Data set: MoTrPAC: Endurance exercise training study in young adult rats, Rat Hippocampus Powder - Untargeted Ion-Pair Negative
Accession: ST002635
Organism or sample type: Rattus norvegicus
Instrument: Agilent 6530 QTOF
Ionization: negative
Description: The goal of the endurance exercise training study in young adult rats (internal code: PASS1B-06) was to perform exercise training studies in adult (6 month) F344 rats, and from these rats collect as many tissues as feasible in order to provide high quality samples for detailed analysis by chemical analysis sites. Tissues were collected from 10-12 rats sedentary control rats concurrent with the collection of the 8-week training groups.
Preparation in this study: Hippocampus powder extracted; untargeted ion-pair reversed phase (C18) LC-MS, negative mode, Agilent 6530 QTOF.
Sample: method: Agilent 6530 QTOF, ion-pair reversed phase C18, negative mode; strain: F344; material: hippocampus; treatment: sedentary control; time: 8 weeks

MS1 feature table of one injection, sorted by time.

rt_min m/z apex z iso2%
14.39 925.172 1.6e3 - -
14.39 1026.018 1.6e3 - -
14.39 1096.999 1.5e3 - -
14.39 1010.151 1.5e3 - -
14.39 1035.003 1.3e3 - -
14.40 468.271 2.3e3 - -
14.40 1162.025 2.1e3 - -
14.40 840.201 2.1e3 - -
14.40 1088.015 2.0e3 - -
14.40 1197.019 2.0e3 1 -
14.40 1150.024 2.0e3 - -
14.40 1174.013 1.9e3 - -
14.40 512.292 1.9e3 - -
14.40 585.275 1.9e3 - -
14.40 755.220 1.8e3 - -
14.40 1130.028 1.8e3 - -
14.40 1180.045 1.8e3 - -
14.40 1004.011 1.7e3 - -
14.40 1156.033 1.7e3 - -
14.40 1172.012 1.7e3 - -
14.40 981.992 1.5e3 - -
14.40 556.266 1.5e3 - -
14.40 810.571 1.5e3 - -
14.40 112.983 1.4e3 - -
14.40 958.008 1.2e3 - -
14.40 946.008 1.2e3 - -
14.40 632.258 1.0e3 - -
14.42 891.970 3.1e3 1 -
14.42 976.952 3.0e3 - -
14.42 1126.029 1.9e3 - -
14.42 1164.026 1.8e3 - -
14.42 1110.020 1.8e3 - -
14.42 1188.035 1.8e3 - -
14.42 469.017 1.7e3 - -
14.42 1002.004 1.7e3 - -
14.42 1096.013 1.7e3 - -
14.42 1032.014 1.6e3 1 -
14.42 1022.010 1.6e3 - -
14.42 1122.013 1.6e3 - -
14.42 617.276 1.6e3 - -
14.42 1030.008 1.5e3 - -
14.42 1105.020 1.5e3 - -
14.42 951.996 1.4e3 - -
14.42 1046.997 1.3e3 - -
14.42 1062.995 1.1e3 - -
14.42 1127.121 1.1e3 - -
14.42 440.147 1.0e3 - -
14.42 558.285 1.0e3 - -
14.44 806.996 3.8e3 1 23
14.44 572.295 3.8e3 - -
14.44 379.147 2.6e3 - -
14.44 1146.902 2.1e3 - -
14.44 1186.024 2.0e3 - -
14.44 1062.020 1.9e3 - -
14.44 1066.005 1.8e3 - -
14.44 1194.023 1.8e3 - -
14.44 1152.021 1.8e3 - -
14.44 1166.024 1.7e3 - -
14.44 1098.011 1.7e3 - -
14.44 1050.017 1.6e3 - -
14.44 1082.034 1.6e3 - -
14.44 787.227 1.6e3 - -
14.44 1070.021 1.6e3 - -
14.44 872.202 1.6e3 - -
14.44 648.317 1.5e3 - -
14.44 1160.023 1.5e3 - -
14.44 993.998 1.4e3 - -
14.44 723.026 1.3e3 - -
14.44 493.321 1.3e3 - -
14.44 1143.030 1.3e3 - -
14.44 857.990 1.3e3 - -
14.44 977.997 1.3e3 - -
14.44 1085.011 1.3e3 - -
14.44 1064.995 1.2e3 - -
14.44 545.265 1.2e3 - -
14.44 938.007 1.2e3 - -
14.44 948.007 1.1e3 - -
14.44 964.002 1.1e3 - -
14.44 988.020 1.1e3 - -
14.45 467.096 4.3e3 - -
14.45 494.316 2.5e3 - -
14.45 1196.030 2.0e3 - -
14.45 412.306 1.9e3 - -
14.45 586.316 1.8e3 - -
14.45 1064.013 1.7e3 - -
14.45 1128.033 1.7e3 - -
14.45 1084.022 1.7e3 - -
14.45 1170.032 1.7e3 - -
14.45 1148.032 1.6e3 - -
14.45 1014.010 1.5e3 1 -
14.45 1036.028 1.4e3 - -
14.45 1179.009 1.4e3 - -
14.45 974.021 1.2e3 - -
14.45 574.298 1.2e3 - -
14.45 975.011 1.1e3 - -
14.45 950.989 1.1e3 - -
14.45 1049.008 1.1e3 - -
14.47 498.284 1.8e3 - -
14.47 1138.021 1.7e3 - -
14.47 1060.013 1.7e3 - -
14.47 1100.016 1.7e3 - -
14.47 390.301 1.4e3 - -
14.47 132.921 1.2e3 - -
14.47 469.276 1.2e3 - -
14.47 872.002 1.2e3 - -
14.49 544.268 2.4e3 - -
14.49 1038.010 2.2e3 - -
14.49 1172.043 1.7e3 - -
14.49 1157.018 1.5e3 - -
14.49 1191.024 1.5e3 - -
14.49 1069.031 1.3e3 - -
14.49 1077.006 1.2e3 - -
14.49 1050.994 1.1e3 - -
14.50 982.018 2.0e3 - -
14.50 868.046 1.6e3 - -
14.50 1195.038 1.3e3 - -
14.50 1065.023 1.2e3 - -
14.50 1103.026 1.1e3 - -
14.50 970.022 1.0e3 - -
14.50 943.018 1.0e3 - -
14.50 1127.030 1.0e3 - -
14.52 1098.033 1.7e3 - -
14.52 1144.043 1.5e3 - -
14.52 1094.036 1.5e3 1 88
14.52 1002.022 1.5e3 - -
14.52 1080.042 1.4e3 - -
14.52 1004.024 1.4e3 - -
14.52 1022.031 1.3e3 - -
14.52 1114.044 1.2e3 - -
14.52 1101.043 1.1e3 - -
14.52 1135.044 1.1e3 - -
14.54 1081.717 4.3e3 - -
14.54 741.810 3.7e3 - -
14.54 489.365 2.3e3 - -
14.54 401.896 2.2e3 - -
14.54 471.264 1.9e3 - -
14.54 1123.015 1.8e3 - -
14.54 1066.037 1.7e3 - -
14.54 298.157 1.7e3 - -
14.54 1170.048 1.7e3 1 -
14.54 1058.034 1.5e3 - -
14.54 1072.040 1.5e3 - -
14.54 1154.044 1.5e3 - -
14.54 1122.048 1.5e3 - -
14.54 1164.035 1.5e3 - -
14.54 1125.028 1.4e3 - -
14.54 1116.040 1.4e3 - -
14.54 467.288 1.4e3 - -
14.54 1124.043 1.3e3 - -
14.54 1084.035 1.3e3 - -
14.54 978.024 1.2e3 - -
14.54 928.014 1.2e3 - -
14.54 1141.023 1.1e3 - -
14.54 944.023 1.1e3 - -
14.54 1179.046 1.1e3 - -
14.54 686.282 1.0e3 - -
14.54 1083.028 9.9e2 - -
14.55 389.310 4.0e3 - -
14.55 911.763 3.7e3 - -
14.55 983.999 3.5e3 - -
14.55 656.831 2.9e3 - -
14.55 571.853 2.8e3 - -
14.55 1156.049 2.0e3 1 -
14.55 573.314 2.0e3 - -
14.55 468.285 2.0e3 1 -
14.55 663.311 1.8e3 - -
14.55 1182.053 1.7e3 1 -
14.55 486.877 1.6e3 - -
14.55 231.944 1.6e3 - -
14.55 1108.037 1.6e3 - -
14.55 1166.043 1.5e3 - -
14.55 1092.037 1.4e3 - -
14.55 1159.027 1.4e3 1 -
14.55 551.324 1.4e3 - -
14.55 1024.029 1.3e3 - -
14.55 1090.039 1.3e3 - -
14.55 1012.034 1.3e3 1 -
14.55 469.029 1.3e3 - -
14.55 1147.037 1.2e3 - -
14.55 1027.030 1.1e3 - -
14.55 1049.044 1.0e3 - -
14.57 309.175 2.0e3 - -
14.57 1130.050 1.7e3 - -
14.57 1014.032 1.7e3 - -
14.57 1196.050 1.6e3 1 -
14.57 1008.035 1.5e3 - -
14.57 512.310 1.4e3 - -
14.57 1134.039 1.4e3 - -
14.57 1128.041 1.4e3 - -
14.57 1030.032 1.4e3 - -
14.57 1046.026 1.4e3 - -
14.57 1194.053 1.3e3 - -
14.57 1088.041 1.3e3 - -
14.57 1145.040 1.1e3 - -
14.57 964.023 1.1e3 - -
14.57 1141.042 1.1e3 - -
14.57 1149.040 1.0e3 - -
14.59 1116.021 1.4e3 - -
14.59 1078.026 1.4e3 - -
14.59 1138.027 1.3e3 - -
14.59 1080.024 1.1e3 - -
14.59 966.019 1.1e3 - -
14.59 491.315 1.1e3 - -
14.60 985.236 2.7e3 - -
14.60 279.163 1.8e3 - -
14.60 1192.050 1.7e3 - -
14.60 398.145 1.6e3 - -
14.60 1136.043 1.6e3 - -
14.60 565.332 1.4e3 - -
14.60 1064.032 1.3e3 - -
14.60 1178.042 1.3e3 - -
14.60 1052.034 1.3e3 - -
14.60 571.288 1.3e3 - -
14.60 1093.033 1.2e3 - -
14.60 1175.021 1.2e3 - -
14.60 1104.032 1.2e3 - -
14.60 811.600 1.1e3 - -
14.60 1055.024 1.0e3 - -
14.60 653.077 1.0e3 - -
14.62 1198.040 1.7e3 - -
14.62 143.990 1.6e3 - -
14.62 1158.028 1.3e3 - -
14.62 1126.029 1.2e3 - -
14.62 112.986 1.2e3 - -
14.62 1072.029 1.2e3 - -
14.62 988.012 1.2e3 - -
14.62 1173.032 1.1e3 - -
14.62 141.017 1.1e3 - -
14.64 906.012 4.3e3 1 22
14.64 990.992 3.5e3 1 33
14.64 227.202 3.2e3 - -
14.64 484.280 2.9e3 - -
14.64 518.270 2.3e3 - -
14.64 824.557 1.7e3 1 -
14.64 688.224 1.7e3 - -
14.64 1118.043 1.6e3 - -
14.64 505.345 1.4e3 - -
14.64 527.326 1.3e3 - -
14.64 542.314 1.2e3 - -
14.64 994.025 1.2e3 - -
14.64 515.297 1.1e3 - -
14.64 1075.041 1.1e3 - -
14.64 633.283 1.1e3 - -
14.64 976.027 1.0e3 - -
14.65 623.344 4.4e3 1 19
14.65 557.428 3.7e3 - -
14.65 730.304 3.5e3 1 23
14.65 1075.973 3.1e3 - -
14.65 1070.213 2.1e3 - -
14.65 478.150 1.9e3 - -
14.65 1155.191 1.5e3 1 36
14.65 1148.040 1.4e3 - -
14.65 554.453 1.4e3 - -
14.65 1128.024 1.3e3 - -
14.65 512.316 1.3e3 - -
14.65 787.612 1.2e3 - -
14.65 1100.025 1.2e3 - -
14.65 495.300 1.1e3 - -
14.67 815.280 4.1e3 1 -
14.67 900.258 3.3e3 1 -
14.67 475.175 2.7e3 1 -
14.67 497.313 1.9e3 - -
14.67 902.426 1.5e3 1 -
14.67 882.616 1.4e3 - -
14.67 374.164 1.4e3 - -
14.67 1122.029 1.3e3 - -
14.67 563.126 1.3e3 - -
14.67 323.169 1.2e3 - -
14.67 1050.020 1.1e3 - -
14.67 314.167 1.1e3 - -
14.69 981.019 3.7e3 - -
14.69 734.412 2.5e3 - -
14.69 822.036 1.6e3 1 -
14.69 353.201 1.5e3 - -
14.69 880.444 1.3e3 - -
14.69 1194.035 1.3e3 - -
14.69 316.920 1.3e3 - -
14.69 986.238 1.2e3 - -
14.69 1030.019 1.1e3 1 -
14.69 1081.038 1.1e3 - -
14.70 810.600 3.3e3 - -
14.70 1032.015 1.3e3 - -
14.70 558.301 1.3e3 - -
14.70 725.291 1.2e3 - -
14.70 813.244 1.1e3 - -
14.72 730.621 4.0e3 1 -
14.72 953.447 3.7e3 1 34
14.72 931.465 2.9e3 1 -
14.72 1038.424 2.4e3 1 38
14.72 1123.399 2.2e3 1 -
14.72 728.267 2.1e3 1 -
14.72 495.333 1.8e3 - -
14.72 558.293 1.6e3 - -
14.72 397.226 1.6e3 - -
14.72 528.475 1.4e3 - -
14.72 557.278 1.3e3 - -
14.72 441.253 1.2e3 - -
14.72 602.332 1.2e3 - -
14.72 1082.020 1.2e3 - -
14.74 496.313 4.4e3 - -
14.74 1129.153 3.3e3 1 -
14.74 823.615 1.6e3 - -
14.74 868.274 1.2e3 - -
14.74 413.327 1.1e3 - -
14.75 786.269 3.7e3 1 -
14.75 1188.566 2.7e3 1 -
14.75 783.294 2.7e3 1 -
14.75 1015.138 1.6e3 - -
14.75 871.249 1.4e3 - -
14.75 865.296 1.2e3 - -
14.75 132.924 1.1e3 - -
14.75 914.072 1.1e3 - -
14.77 590.251 4.4e3 1 -
14.77 845.183 3.5e3 - -
14.77 930.159 2.3e3 1 -
14.77 554.301 2.0e3 - -
14.77 672.253 1.9e3 - -
14.77 1100.103 1.6e3 - -
14.77 475.332 1.4e3 - -
14.77 668.627 1.3e3 - -
14.77 1185.085 1.0e3 - -
14.77 1159.525 1.0e3 - -
14.77 806.619 9.9e2 - -
14.79 494.332 3.4e3 - -
14.79 393.261 2.6e3 - -
14.79 725.230 2.3e3 - -
14.79 586.328 2.0e3 - -
14.79 1137.539 1.6e3 - -
14.79 967.462 1.5e3 - -
14.79 542.305 1.5e3 - -
14.79 810.206 1.4e3 - -
14.79 1052.441 1.3e3 - -
14.79 945.479 1.2e3 - -
14.79 401.899 1.2e3 - -
14.79 456.335 1.2e3 - -
14.79 491.322 1.1e3 - -
14.80 253.217 3.2e3 - -
14.80 570.331 3.0e3 - -
14.80 822.613 2.2e3 - -
14.80 637.278 2.0e3 - -
14.80 916.443 1.8e3 - -
14.80 701.229 1.5e3 - -
14.80 980.155 1.5e3 - -
14.80 613.278 1.1e3 - -
14.80 323.188 1.1e3 - -
14.80 881.465 1.1e3 - -
14.80 894.461 9.8e2 1 -
14.82 410.237 3.2e3 - -
14.82 779.212 2.8e3 - -
14.82 872.452 1.6e3 - -
14.82 632.283 1.5e3 - -
14.82 1034.143 1.1e3 - -
14.82 541.314 1.1e3 - -
14.82 1188.030 1.0e3 - -
14.82 1041.027 1.0e3 - -
14.84 750.073 3.8e3 1 -
14.84 557.383 3.3e3 - -
14.84 920.026 3.0e3 - -
14.84 616.253 2.4e3 1 -
14.84 651.378 2.0e3 - -
14.84 581.121 1.9e3 - -
14.84 489.190 1.8e3 - -
14.84 472.003 1.7e3 - -
14.84 785.502 1.7e3 1 -
14.84 492.165 1.7e3 - -
14.84 496.143 1.4e3 - -
14.84 691.261 1.3e3 - -
14.85 571.292 3.3e3 - -
14.85 592.254 1.1e3 - -
14.87 620.248 2.1e3 - -
14.89 544.243 2.6e3 - -
14.89 656.783 2.2e3 - -
14.89 651.328 2.2e3 - -
14.89 1004.932 2.2e3 1 -
14.89 953.422 2.1e3 - -
14.89 1174.877 2.0e3 - -
14.89 557.342 1.7e3 - -
14.89 835.991 1.4e3 - -
14.89 666.049 1.4e3 - -
14.89 132.914 1.0e3 - -
14.90 59.010 4.4e3 - -
14.90 730.566 3.8e3 - -
14.90 493.302 2.1e3 - -
14.90 673.309 1.9e3 - -
14.90 957.359 1.9e3 - -
14.90 995.284 1.7e3 - -
14.90 471.968 1.5e3 - -
14.90 751.019 1.4e3 - -
14.90 435.180 1.4e3 - -
14.90 492.130 1.3e3 - -
14.90 1098.163 1.2e3 - -
14.90 231.927 1.1e3 - -
14.90 550.992 1.1e3 - -
14.92 872.388 3.4e3 1 -
14.92 949.094 3.2e3 1 -
14.92 892.449 2.6e3 1 -
14.92 688.234 2.1e3 - -
14.92 1119.037 2.0e3 1 -
14.92 958.361 1.8e3 - -
14.92 977.423 1.4e3 1 -
